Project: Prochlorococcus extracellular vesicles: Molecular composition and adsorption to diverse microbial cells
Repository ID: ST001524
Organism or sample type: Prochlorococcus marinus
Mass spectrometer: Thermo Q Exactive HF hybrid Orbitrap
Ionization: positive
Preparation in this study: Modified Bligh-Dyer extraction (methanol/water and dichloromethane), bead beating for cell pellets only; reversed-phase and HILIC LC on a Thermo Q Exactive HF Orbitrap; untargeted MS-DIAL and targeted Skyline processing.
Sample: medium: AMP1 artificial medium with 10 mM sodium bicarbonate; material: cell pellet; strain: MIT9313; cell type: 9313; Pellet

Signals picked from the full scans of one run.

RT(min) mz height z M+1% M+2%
10.47 318.103 9.9e5 1 19 12
10.52 140.068 1.3e6 - - -
10.55 244.085 6.9e6 1 7 5
10.55 112.087 2.1e6 - - -
10.58 118.087 3.3e7 - - -
10.64 838.295 1.2e6 1 36 13
10.67 182.067 3.5e7 1 6 -
10.67 363.127 9.9e5 1 11 -
10.69 140.046 1.0e6 - - -
10.70 120.066 8.0e6 1 4 -
10.70 102.055 1.2e6 1 6 -
10.70 234.077 1.0e6 1 7 6
10.87 103.087 1.1e6 1 4 -
10.95 97.077 1.5e6 - - -
10.95 181.031 1.5e6 - - -
11.09 194.078 1.4e6 - - -
11.09 235.104 9.1e5 1 12 -
11.13 90.056 8.4e6 1 4 -
11.13 110.072 1.2e6 - - -
11.14 93.074 2.0e6 1 4 -
11.17 198.124 1.3e7 1 10 -
11.17 252.078 6.7e6 1 9 4
11.17 154.134 2.3e6 1 10 -
11.17 251.124 1.5e6 1 9 -
11.17 95.061 1.1e6 - - -
11.17 220.106 1.0e6 1 9 -
11.20 100.113 1.7e7 - - -
11.20 186.106 1.6e7 1 8 -
11.20 481.168 4.3e6 1 20 8
11.22 230.096 1.3e8 1 9 5
11.22 459.185 6.7e6 1 18 9
11.22 229.088 3.8e6 2 16 -
11.22 127.033 3.2e6 1 5 5
11.22 457.169 2.3e6 1 20 -
11.22 122.072 1.2e6 - - -
11.22 231.094 1.0e6 - - -
11.23 293.092 2.2e6 1 22 18
11.27 101.116 1.1e6 - - -
11.33 152.118 1.1e6 - - -
11.39 268.052 1.8e6 1 9 9
11.39 178.123 1.4e6 1 12 -
11.41 250.051 1.4e6 1 9 -
11.42 129.066 3.1e6 - - -
11.42 156.077 1.5e6 - - -
11.44 234.077 4.5e6 1 8 5
11.45 251.099 2.3e6 - - -
11.45 447.169 9.0e5 1 32 13
11.47 357.177 1.6e6 1 15 -
11.47 461.184 1.5e6 1 31 16
11.47 94.046 1.2e6 - - -
11.47 337.097 1.1e6 1 18 13
11.47 483.153 1.1e6 2 38 -
11.47 651.205 9.6e5 1 47 37
11.47 196.057 8.8e5 - - -
11.48 147.076 3.0e8 1 6 1
11.48 130.050 2.1e8 1 5 1
11.48 84.045 3.4e7 1 5 -
11.48 133.061 1.4e7 1 5 -
11.48 169.058 8.1e6 1 6 -
11.48 315.115 4.9e6 1 21 13
11.48 210.072 4.6e6 1 11 15
11.48 148.074 2.1e6 1 6 -
11.48 301.099 1.8e6 1 19 -
11.48 358.164 1.1e6 1 14 -
11.48 102.055 1.1e6 - - -
11.48 293.146 9.4e5 - - -
11.50 171.076 4.3e7 1 8 1
11.50 87.056 1.0e6 - - -
11.50 125.071 9.1e5 1 9 -
11.51 101.071 4.7e6 1 4 -
11.61 576.194 1.5e6 1 20 6
11.64 380.059 1.8e6 1 24 14
11.64 357.056 9.1e5 - - -
11.68 155.010 7.0e6 1 3 1
11.68 375.187 3.4e6 1 16 3
11.70 140.011 4.5e6 1 2 -
11.70 196.037 2.8e6 1 6 -
11.70 317.063 2.5e6 1 10 -
11.70 352.100 8.7e5 1 11 -
11.71 98.985 3.0e6 - - -
11.71 296.116 2.3e6 - - -
11.73 334.090 1.3e6 1 11 -
11.75 104.071 3.2e6 1 5 -
11.78 406.119 2.7e6 1 29 14
11.78 681.149 2.5e6 1 39 19
11.78 404.176 1.0e6 1 16 -
11.78 198.097 9.5e5 1 10 -
11.79 163.060 1.6e6 - - -
11.79 245.051 1.3e6 1 12 14
11.79 165.051 9.0e5 1 12 -
11.81 360.150 6.1e7 1 13 3
11.81 707.209 7.9e6 1 40 20
11.81 325.113 5.5e6 1 11 2
11.81 365.094 4.9e6 1 30 14
11.81 145.050 3.7e6 1 7 -
11.81 127.039 3.7e6 1 6 -
11.81 97.029 3.4e6 1 5 -
11.81 525.167 3.1e6 2 59 -
11.81 702.267 3.0e6 1 28 9
11.81 180.087 2.3e6 1 5 3
11.81 343.123 2.3e6 1 13 -
11.81 85.029 2.1e6 1 5 -
11.81 289.092 1.5e6 1 12 -
11.81 696.225 1.5e6 2 69 -
11.84 90.056 1.2e6 - - -
11.84 106.050 1.1e6 - - -
11.84 189.123 8.7e5 1 10 -
11.85 533.155 1.4e6 1 14 -
11.90 118.087 4.4e7 1 5 -
11.90 87.092 1.2e6 - - -
11.93 490.177 4.5e6 1 18 5
11.94 365.105 7.1e7 1 14 3
11.94 512.146 7.0e6 1 30 15
11.94 348.070 6.0e6 1 12 -
11.94 482.127 9.9e5 1 16 -
11.96 219.098 1.3e6 1 10 -
11.99 381.080 3.7e6 1 13 7
11.99 576.194 1.4e6 1 24 7
11.99 244.166 9.1e5 1 13 -
12.00 272.172 1.0e6 1 12 -
12.03 125.071 1.2e6 - - -
12.05 130.050 8.2e7 1 6 1
12.05 84.045 4.0e7 1 5 -
12.05 102.055 1.5e7 1 5 -
12.06 148.060 3.5e8 1 6 1
12.06 171.076 2.1e7 1 7 1
12.06 212.095 1.9e7 1 7 1
12.06 317.083 1.2e7 1 19 13
12.06 252.083 7.1e6 1 14 15
12.06 664.117 3.1e6 1 25 5
12.06 211.056 2.0e6 1 16 15
12.06 123.056 1.7e6 - - -
12.06 149.058 1.4e6 - - -
12.06 464.137 1.2e6 1 32 16
12.08 333.061 8.7e5 1 12 -
12.09 486.106 1.1e6 1 48 29
12.11 252.108 4.4e6 1 9 -
12.11 339.065 1.2e6 1 18 -
12.13 234.077 2.8e6 1 7 4
12.24 249.108 1.5e6 1 9 -
12.27 219.098 1.1e6 1 9 -
12.28 197.041 1.5e6 1 9 9
12.30 134.045 1.5e7 1 4 1
12.30 88.040 1.6e6 1 4 -
12.31 289.052 5.9e6 1 16 13
12.31 444.059 9.9e5 1 37 30
12.31 422.089 9.4e5 1 28 14
12.33 176.103 2.2e7 1 6 1
12.33 159.076 1.4e7 1 7 -
12.33 238.067 4.8e6 1 13 14
12.33 113.071 1.8e6 1 5 -
12.33 198.085 1.5e6 1 7 -
12.33 311.034 1.2e6 1 16 15
12.49 246.080 1.4e6 - - -
12.50 245.113 1.5e6 1 10 -
12.54 680.229 2.0e7 1 28 6
12.54 357.177 8.4e6 1 15 2
12.54 324.059 2.5e6 1 9 2
12.54 702.199 1.9e6 1 42 19
12.54 313.187 1.3e6 1 15 -
12.54 340.618 1.2e6 2 28 -
12.55 118.086 5.2e7 1 5 -
12.55 112.051 1.4e6 1 5 -
12.79 231.098 1.9e6 1 10 -
12.85 182.033 2.3e6 1 9 41
12.87 298.097 9.7e5 1 13 -
12.92 399.145 7.5e6 1 17 4
12.93 136.062 1.9e6 1 6 -
12.96 439.142 6.3e6 1 15 3
13.01 482.129 1.3e7 1 17 3
13.01 320.075 1.1e7 1 9 1
13.01 504.095 2.2e6 1 33 18
13.01 222.099 1.7e6 1 10 -
13.03 192.062 1.1e6 - - -
13.03 262.103 1.0e6 1 10 -
13.03 260.172 9.1e5 1 12 -
13.04 234.077 1.0e6 1 10 -
13.11 318.060 2.0e6 1 9 -
13.30 182.067 4.6e6 - - -
13.37 164.067 2.7e7 - - -
13.37 199.041 1.2e6 - - -
13.42 151.035 1.2e6 - - -
13.44 165.068 2.7e6 - - -
13.44 139.018 2.3e6 - - -
13.44 181.031 1.9e6 - - -
13.46 125.038 1.3e6 - - -
13.50 123.041 9.2e6 1 12 -
13.50 166.064 4.0e6 - - -
13.55 141.051 1.5e6 - - -
14.01 202.997 2.0e6 1 12 16
14.01 246.021 1.9e6 - - -
14.02 244.024 1.1e7 - - -
14.02 391.958 6.8e6 1 17 24
14.02 317.991 5.2e6 - - -
14.02 276.964 3.5e6 1 14 -
14.02 260.001 1.4e6 1 8 -
14.04 465.926 7.5e6 1 17 31
14.04 593.003 4.1e6 1 7 24
14.04 707.997 2.9e6 1 11 28
14.04 822.991 1.4e6 1 15 33
14.04 350.932 1.2e6 1 18 24
14.04 319.988 1.2e6 1 7 7
14.04 810.908 9.6e5 1 24 54
14.05 248.022 8.5e6 - - -
14.05 133.028 7.3e6 - - -
14.05 363.015 4.6e6 - - -
14.05 94.046 1.4e6 - - -
14.05 230.995 1.1e6 - - -
14.07 478.010 3.8e6 1 6 16
14.07 580.920 3.1e6 1 20 37
14.07 695.914 3.0e6 1 19 43
14.07 318.992 8.9e5 - - -
14.13 245.025 1.6e6 - - -
14.24 340.081 1.6e6 1 12 5
14.29 250.988 2.7e6 1 3 -
14.29 265.003 9.3e5 - - -
15.54 536.166 2.7e6 1 49 -
15.54 171.149 1.1e6 1 9 -
16.25 136.062 1.6e6 1 6 -
16.38 189.160 1.2e6 1 9 -
17.60 123.041 9.6e6 - - -
17.60 181.031 2.0e6 - - -
17.66 125.038 1.4e6 - - -
17.93 86.072 1.5e6 1 4 -
18.06 124.041 1.2e6 - - -
18.25 199.041 1.6e6 - - -
18.53 239.021 9.3e5 - - -
18.69 182.078 1.1e6 1 12 16
18.81 165.068 3.0e6 1 10 -
18.86 164.067 2.9e7 - - -
18.86 166.064 4.2e6 - - -
18.86 197.008 1.1e6 - - -
18.89 175.119 2.7e6 1 6 -
18.97 192.062 1.2e6 - - -
19.17 103.087 1.7e6 1 4 -
19.17 119.082 1.1e6 - - -
19.80 141.051 1.8e6 - - -
19.82 172.083 1.2e6 1 6 -
20.37 151.035 1.4e6 - - -
20.51 139.018 3.5e6 - - -
20.70 180.044 2.4e6 - - -
21.82 110.072 1.9e6 - - -
21.83 98.072 5.0e6 1 4 -
21.83 101.071 1.8e6 - - -
22.22 163.033 1.5e6 1 12 15
22.22 122.007 1.3e6 1 14 16
22.25 103.087 2.0e6 - - -
22.25 119.082 1.5e6 - - -
22.25 85.077 1.3e6 1 4 -
22.27 186.944 4.2e6 1 13 14
22.27 120.972 1.8e6 1 15 14
22.27 161.999 1.4e6 1 12 15
22.27 202.922 9.9e5 - - -
22.27 144.927 9.8e5 - - -
22.33 292.908 3.9e6 1 14 13
22.33 226.936 3.7e6 1 12 16
22.34 464.844 2.1e6 1 17 -
22.34 358.880 2.1e6 1 14 -
22.34 398.872 1.6e6 1 17 15
22.36 332.901 1.1e6 - - -
22.37 106.972 1.7e6 - - -
22.40 570.810 9.2e5 - - -
22.45 130.958 2.4e6 - - -
22.51 119.082 1.2e6 - - -
22.51 103.087 1.1e6 - - -
22.54 169.980 1.1e7 - - -
22.54 83.061 2.9e6 - - -
22.54 342.898 1.9e6 - - -
22.60 870.703 1.4e6 - - -
22.60 729.794 1.1e6 - - -
22.60 342.886 1.0e6 - - -
22.61 632.847 1.8e7 - - -
22.61 822.794 6.3e6 - - -
22.61 275.914 2.9e6 - - -
22.61 831.813 1.6e6 - - -
22.61 236.922 1.5e6 - - -
22.61 448.864 1.4e6 - - -
22.61 815.749 1.3e6 - - -
22.61 889.748 1.2e6 - - -
22.61 465.887 1.1e6 - - -
22.63 526.883 2.9e7 - - -
22.63 380.900 2.6e7 - - -
22.63 252.928 2.1e7 - - -
22.63 274.936 1.2e7 - - -
22.63 358.918 1.1e7 1 6 -
22.63 302.905 3.1e6 - - -
22.63 106.972 2.3e6 - - -
22.63 514.834 1.5e6 - - -
22.63 611.869 1.3e6 1 64 -
22.63 528.888 1.3e6 - - -
22.64 801.816 1.6e6 - - -
22.64 147.998 1.6e6 - - -
22.64 695.851 1.4e6 - - -
22.66 742.758 4.0e6 - - -
22.66 98.072 2.8e6 - - -
22.66 341.885 2.3e6 - - -
22.66 864.783 2.1e6 - - -
22.66 276.914 1.7e6 - - -
22.66 381.878 1.6e6 - - -
22.66 382.878 9.6e5 - - -
22.66 634.852 9.2e5 - - -
22.67 408.869 2.2e6 - - -
22.67 553.814 1.4e6 - - -
22.67 550.869 8.9e5 - - -
22.69 843.305 8.7e5 - - -
22.70 658.775 1.3e7 1 8 -
22.70 530.830 8.3e6 - - -
22.70 209.973 4.5e6 - - -
22.70 769.812 2.5e6 - - -
22.70 248.931 1.8e6 - - -
22.70 633.851 1.6e6 - - -
22.70 487.843 1.2e6 - - -
22.70 320.904 1.0e6 - - -
22.70 835.758 1.0e6 - - -
22.72 274.910 1.1e8 - - -
22.72 380.874 4.0e7 - - -
22.72 208.938 2.9e7 - - -
22.72 654.830 1.3e7 - - -
22.72 420.867 1.3e7 - - -
22.72 354.895 9.6e6 - - -
22.72 676.811 8.9e6 1 10 -
22.72 614.811 8.2e6 1 8 -
22.72 698.766 5.2e6 - - -
22.72 760.794 3.8e6 - - -
22.72 398.885 2.5e6 - - -
22.72 717.833 1.8e6 - - -
22.72 875.776 1.7e6 - - -
22.72 381.904 1.4e6 - - -
22.72 104.009 1.2e6 - - -
22.72 403.886 1.2e6 - - -
22.72 844.723 1.0e6 - - -
22.73 130.958 3.0e6 - - -
22.73 848.721 1.6e6 - - -
22.73 795.739 1.0e6 - - -
22.75 548.865 1.9e7 1 8 -
22.75 694.848 1.4e7 - - -
22.75 800.812 1.3e7 - - -
22.75 636.793 9.7e6 1 8 -
22.75 212.936 7.3e6 - - -
22.75 698.794 7.0e6 - - -
22.75 826.739 4.4e6 - - -
22.75 862.813 4.2e6 - - -
22.75 780.801 1.8e6 - - -
22.75 837.729 1.8e6 - - -
22.75 813.776 1.3e6 - - -
22.75 855.767 1.1e6 - - -
22.75 739.815 1.1e6 - - -
22.75 753.748 1.0e6 - - -
22.75 793.766 1.0e6 - - -
22.75 824.764 9.9e5 - - -
22.75 886.762 9.4e5 - - -
22.76 318.900 4.0e7 - - -
22.76 424.864 2.0e7 1 5 -
22.76 314.903 1.8e7 - - -
22.76 592.803 1.1e7 - - -
22.76 884.794 7.3e6 1 16 -
22.76 487.868 1.2e6 - - -
22.76 554.825 1.0e6 - - -
22.76 846.748 9.4e5 1 28 -
22.76 779.834 9.1e5 - - -
22.78 168.946 7.2e7 1 1 -
22.79 128.954 4.5e8 1 1 -
22.79 234.918 1.2e8 1 2 -
22.79 402.882 2.3e7 - - -
22.79 552.811 2.0e7 - - -
22.79 464.883 1.7e7 - - -
22.79 610.865 1.4e7 - - -
22.79 738.812 7.9e6 - - -
22.79 720.776 5.9e6 - - -
22.79 842.803 3.8e6 1 17 -
22.79 853.794 3.2e6 - - -
22.79 758.821 2.6e6 1 19 -
22.79 844.775 2.6e6 - - -
22.79 811.803 2.6e6 1 16 -
22.79 527.887 2.2e6 - - -
22.79 789.821 1.8e6 - - -
22.79 727.821 1.8e6 1 7 -
22.79 895.785 1.8e6 1 17 -
22.79 685.829 1.7e6 - - -
22.79 674.838 1.6e6 - - -
22.79 791.794 1.6e6 - - -
22.79 873.803 1.6e6 1 25 -
22.79 833.785 1.6e6 - - -
22.79 705.839 1.5e6 - - -
22.79 678.772 1.5e6 1 9 -
22.79 747.830 1.4e6 - - -
22.79 605.793 1.4e6 - - -
22.79 655.833 1.3e6 - - -
22.79 749.803 1.3e6 - - -
22.79 866.758 1.2e6 1 13 -
22.79 696.820 1.1e6 - - -
22.79 185.115 1.1e6 - - -
22.79 700.767 1.1e6 - - -
22.79 771.784 1.0e6 - - -
22.79 762.766 9.4e5 - - -
22.79 718.802 9.2e5 - - -
22.81 486.865 1.7e7 - - -
22.81 447.850 1.6e6 - - -
22.81 625.788 1.3e6 - - -
22.81 751.775 1.1e6 - - -
